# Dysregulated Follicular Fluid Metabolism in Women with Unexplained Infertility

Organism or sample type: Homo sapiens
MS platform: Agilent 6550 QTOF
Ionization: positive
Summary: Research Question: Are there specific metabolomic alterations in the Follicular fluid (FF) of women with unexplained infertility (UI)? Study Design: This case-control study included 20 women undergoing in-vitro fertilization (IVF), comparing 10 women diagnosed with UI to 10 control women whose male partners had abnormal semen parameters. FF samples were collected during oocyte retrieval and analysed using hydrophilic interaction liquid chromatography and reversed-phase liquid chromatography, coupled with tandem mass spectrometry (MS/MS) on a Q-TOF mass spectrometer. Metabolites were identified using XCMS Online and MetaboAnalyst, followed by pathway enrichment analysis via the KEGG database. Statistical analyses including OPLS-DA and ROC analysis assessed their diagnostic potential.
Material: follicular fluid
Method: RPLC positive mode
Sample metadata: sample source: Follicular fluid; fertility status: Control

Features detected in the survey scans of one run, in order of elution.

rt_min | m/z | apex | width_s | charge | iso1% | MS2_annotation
10.92 | 732.5500 | 1.2e5 | 19 | 1 | 39 |
10.92 | 480.5109 | 1.1e5 | 19 | 1 | 33 |
10.92 | 744.5551 | 3.6e4 | 12 | 1 | 41 |
10.92 | 722.5234 | 2.6e4 | 16 | - | - |
10.92 | 694.4911 | 2.5e4 | 16 | 1 | 47 |
10.92 | 551.3243 | 1.8e4 | 16 | 1 | 36 |
10.92 | 750.5393 | 1.5e4 | 14 | - | - |
10.97 | 663.4511 | 6.4e5 | 16 | 1 | 45 |
10.97 | 731.6013 | 1.6e5 | 28 | 1 | 51 |
10.97 | 607.3870 | 7.6e4 | 16 | 1 | 38 | C38H56O4P+
10.97 | 804.5470 | 5.8e4 | 22 | 1 | 46 | C46H79NO8P+
10.97 | 438.5000 | 2.4e4 | 16 | 1 | 33 |
10.97 | 830.5631 | 2.1e4 | 25 | 1 | 44 |
11.01 | 758.5666 | 5.0e6 | 25 | 1 | 43 |
11.01 | 782.5661 | 3.2e6 | 25 | 1 | 46 |
11.01 | 806.5664 | 5.1e5 | 25 | 1 | 50 |
11.01 | 407.3825 | 1.6e4 | 19 | 1 | 29 |
11.09 | 508.5419 | 1.2e5 | 19 | 1 | 35 |
11.13 | 784.5806 | 1.7e6 | 33 | 1 | 39 |
11.13 | 808.5810 | 4.6e5 | 33 | 1 | 45 |
11.13 | 466.5317 | 1.7e5 | 16 | 1 | 32 |
11.13 | 766.5703 | 1.5e5 | 30 | 1 | 45 | PC O-36:5, C44H80NO7P [M+H]+
11.13 | 734.5652 | 8.7e4 | 36 | 1 | 40 |
11.13 | 742.5697 | 6.6e4 | 33 | 1 | 46 | PC O-34:3, C42H80NO7P [M+H]+
11.13 | 757.6162 | 3.3e4 | 36 | - | - |
11.18 | 768.5854 | 1.8e5 | 31 | 1 | 41 |
11.18 | 480.5455 | 2.0e4 | 11 | 1 | 37 |
11.24 | 760.5807 | 1.7e6 | 36 | 1 | 40 | PC 34:1, C42H82NO8P [M+H]+
11.24 | 494.5634 | 4.8e5 | 17 | 1 | 34 |
11.24 | 463.4449 | 6.4e4 | 20 | 1 | 27 |
11.24 | 792.5844 | 4.5e4 | 34 | 1 | 49 |
11.28 | 536.5732 | 8.1e4 | 27 | 1 | 42 |
11.28 | 744.5835 | 4.9e4 | 37 | 1 | 43 |
11.28 | 508.5751 | 3.3e4 | 14 | 1 | 33 |
11.38 | 794.6016 | 1.9e5 | 33 | 1 | 45 | PC O-38:5, C46H84NO7P [M+H]+
11.38 | 770.5985 | 5.7e4 | 37 | 1 | 36 |
11.38 | 809.6441 | 5.3e4 | 26 | - | - |
11.42 | 786.5976 | 2.3e6 | 27 | 1 | 44 | PC 36:2, C44H84NO8P [M+H]+
11.42 | 810.5973 | 1.7e6 | 30 | 1 | 46 | C46H84NO8P [M+H]+
11.42 | 522.5949 | 6.2e5 | 20 | 1 | 39 |
